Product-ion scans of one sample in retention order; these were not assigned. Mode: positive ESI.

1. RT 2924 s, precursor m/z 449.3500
100.128:11
141.033:70
142.067:57
143.171:15
289.128:37
290.135:100
291.108:86
308.159:36
309.224:30
389.328:7
404.288:6
431.312:34
432.304:10
433.152:25

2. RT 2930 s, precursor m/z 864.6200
184.022:15
520.514:4
521.679:16
522.608:18
539.531:6
540.605:7
563.191:6
679.646:54
779.607:21
801.183:16
804.658:9
806.650:24
846.659:100
847.751:6

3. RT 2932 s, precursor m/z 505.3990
281.090:9
283.065:29
341.191:7
343.074:10
373.109:8
415.104:11
442.457:16
447.298:12
459.436:9
460.287:83
487.466:100
488.559:23
489.207:24
497.254:13

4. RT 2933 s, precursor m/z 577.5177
134.984:3
149.138:2
165.134:2
221.016:3
239.245:15
247.236:5
265.177:33
313.222:4
321.229:6
503.557:6
519.280:2
559.450:11
560.444:3
577.523:100

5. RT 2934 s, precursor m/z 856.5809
184.016:100
526.446:2
570.411:3
628.600:3
671.549:50
769.530:52
820.892:2
838.729:10

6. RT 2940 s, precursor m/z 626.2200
223.028:4
339.247:4
355.042:20
371.030:100
371.789:3
429.087:3
445.043:42
519.037:8
563.593:3
608.435:3

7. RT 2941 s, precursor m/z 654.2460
173.092:14
341.263:27
355.066:20
367.337:21
369.304:19
370.413:14
371.086:100
445.172:51
519.167:17
591.603:17
608.596:11
609.495:13
636.596:19
637.862:14

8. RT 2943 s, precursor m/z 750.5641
183.970:100
362.264:4
392.262:3
496.340:3
498.405:4
609.535:100
647.457:3
687.720:2
691.501:3
705.635:3
732.614:43

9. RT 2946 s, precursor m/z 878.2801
223.041:4
266.898:7
281.019:27
297.055:6
341.039:12
355.039:100
371.081:33
429.081:29
445.121:36
503.067:28
519.151:6
577.074:13
799.144:3
815.124:55

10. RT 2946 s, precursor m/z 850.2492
267.061:4
281.045:12
297.071:3
341.014:6
355.074:56
371.079:18
429.101:16
445.123:18
503.143:17
519.149:8
577.061:14
813.714:5
815.124:100
815.920:4

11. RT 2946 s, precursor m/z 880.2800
281.081:21
355.032:89
356.055:47
357.032:82
371.100:22
373.172:21
429.144:26
431.083:18
445.185:19
447.116:19
505.165:23
579.206:15
816.133:14
817.129:100

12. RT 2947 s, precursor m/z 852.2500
281.005:8
355.040:27
356.107:14
357.021:24
371.122:9
373.151:7
429.105:7
430.123:6
431.088:9
447.168:9
505.089:11
579.160:8
815.989:13
817.154:100

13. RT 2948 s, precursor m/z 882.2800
283.135:18
355.106:46
356.107:36
357.060:100
358.132:24
359.149:23
373.141:21
374.111:18
431.147:39
432.246:18
447.246:26
449.197:20
505.160:20
819.344:92

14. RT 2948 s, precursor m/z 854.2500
283.090:6
355.047:10
356.019:11
357.019:24
358.020:8
359.092:5
373.128:6
431.137:7
447.132:6
505.114:9
507.101:4
794.532:5
817.388:5
819.107:100

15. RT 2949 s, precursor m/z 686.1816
149.045:5
184.073:71
223.063:62
225.043:25
264.268:5
266.998:6
281.051:50
285.009:26
297.082:5
299.061:56
341.018:12
355.069:100
359.028:16
429.088:16

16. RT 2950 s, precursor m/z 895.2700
395.945:23
523.420:28
639.131:27
710.778:39
737.417:28
741.116:35
808.649:24
835.373:55
836.562:31
846.960:35
860.533:38
876.833:60
877.641:57
895.273:100

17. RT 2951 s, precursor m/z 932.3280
203.237:4
286.960:24
324.126:4
341.408:4
627.541:100
703.558:4
787.370:5
815.032:5
841.647:4
853.154:6
872.802:10
887.023:5
887.655:5
914.778:13

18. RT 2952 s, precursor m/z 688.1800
184.073:93
223.063:90
224.063:24
225.046:26
281.051:52
283.048:33
285.009:27
299.061:56
300.061:24
301.059:37
355.069:87
356.070:47
357.067:100
628.504:47

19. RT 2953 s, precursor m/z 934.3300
287.086:34
545.279:14
576.397:20
595.511:17
600.432:15
627.705:33
629.694:100
652.804:18
674.486:31
874.526:23
876.409:23
898.827:29
901.884:22
916.631:58

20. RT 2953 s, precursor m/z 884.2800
283.032:32
284.212:19
356.031:25
357.099:89
358.074:68
359.076:44
373.207:30
375.229:28
448.199:20
449.245:26
506.217:22
508.173:25
820.500:26
821.328:100

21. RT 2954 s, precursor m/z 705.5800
125.000:3
184.073:100
185.077:25
186.077:11

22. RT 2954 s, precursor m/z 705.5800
184.020:100
185.020:31
185.998:13
687.583:18

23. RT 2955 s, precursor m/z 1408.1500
686.656:3
703.614:63
704.626:100
705.625:64
717.570:2
718.642:5
719.703:3
886.717:32
887.732:74
888.688:51

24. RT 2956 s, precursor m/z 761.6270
184.001:100
184.969:17
281.073:5
283.007:6
505.238:5
523.401:6
576.635:11
620.492:31
701.704:6
702.589:10
703.590:6
718.531:23
743.639:24
744.641:6

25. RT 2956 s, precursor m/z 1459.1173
685.678:2
703.610:51
717.661:3
756.577:80
770.604:8
939.618:100

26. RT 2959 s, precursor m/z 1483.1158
703.599:47
717.640:3
779.961:3
780.597:79
781.419:2
794.677:8
883.803:3
963.651:100
964.544:4
1424.103:2

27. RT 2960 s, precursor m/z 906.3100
341.103:20
355.145:23
429.056:70
607.670:19
627.593:61
645.735:21
649.170:22
845.762:23
848.590:34
870.790:21
871.757:25
887.826:100
888.810:72
889.712:25

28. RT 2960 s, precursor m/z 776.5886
183.959:90
392.329:15
429.065:10
503.139:9
591.593:37
635.602:66
716.857:10
717.577:39
718.587:100
740.668:10
741.403:23
758.029:20
758.653:74
759.651:15

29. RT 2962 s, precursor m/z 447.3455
99.072:14
141.026:71
149.043:5
289.071:100
307.157:28
429.372:5
430.493:4
431.110:42

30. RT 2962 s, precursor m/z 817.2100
184.002:45
355.081:26
356.173:11
400.446:15
503.285:9
518.359:10
632.629:14
675.612:18
757.520:17
780.819:11
781.770:16
798.683:100
799.656:100
800.631:15

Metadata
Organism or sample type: Mus musculus
Acquired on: LTQ Orbitrap Velos
Preparation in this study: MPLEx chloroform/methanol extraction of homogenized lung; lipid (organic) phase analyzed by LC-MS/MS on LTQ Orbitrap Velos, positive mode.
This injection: material: lung; method: lipidomics LC-MS/MS positive mode, LTQ Orbitrap Velos; time: 4 days
Study: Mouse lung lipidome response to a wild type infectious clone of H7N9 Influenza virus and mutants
